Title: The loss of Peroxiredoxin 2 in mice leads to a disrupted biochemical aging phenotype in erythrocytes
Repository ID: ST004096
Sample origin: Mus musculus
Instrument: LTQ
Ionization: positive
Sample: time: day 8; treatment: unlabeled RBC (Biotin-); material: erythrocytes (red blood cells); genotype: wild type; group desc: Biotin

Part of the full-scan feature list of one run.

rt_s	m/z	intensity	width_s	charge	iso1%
39	136.2	4.3e4	3	-	-
39	248.9	4.0e4	2	-	-
39	468.8	4.0e4	1	-	-
39	642.5	4.0e4	1	-	-
39	707.6	3.9e4	3	-	-
39	575.7	3.9e4	3	-	-
39	301.1	3.8e4	7	-	-
39	631.1	3.8e4	2	-	-
39	113.0	3.7e4	3	-	-
39	165.0	3.6e4	2	-	-
39	636.1	2.8e4	2	-	-
39	701.4	2.8e4	2	-	-
39	573.5	2.8e4	1	-	-
39	161.1	2.5e4	2	-	-
39	232.9	2.5e4	1	-	-
39	552.2	2.5e4	2	-	-
39	727.2	2.4e4	2	-	-
39	529.8	2.3e4	1	-	-
39	566.7	2.3e4	5	-	-
39	654.6	2.3e4	3	-	-
39	728.4	2.2e4	1	-	-
39	488.8	2.2e4	2	-	-
39	694.6	2.2e4	3	-	-
39	183.1	2.2e4	2	-	-
39	668.6	2.1e4	3	-	-
39	470.7	2.1e4	2	-	-
39	584.9	2.1e4	2	-	-
39	777.7	2.0e4	1	-	-
39	592.6	2.0e4	1	-	-
39	432.8	2.0e4	1	-	-
39	570.7	1.9e4	2	-	-
39	619.6	1.9e4	2	-	-
39	486.7	1.8e4	2	-	-
39	719.4	1.8e4	3	-	-
39	302.0	1.8e4	1	-	-
39	318.8	1.8e4	2	-	-
39	235.0	1.8e4	1	-	-
39	608.5	1.7e4	1	-	-
39	609.2	1.7e4	1	-	-
39	418.7	1.7e4	3	-	-
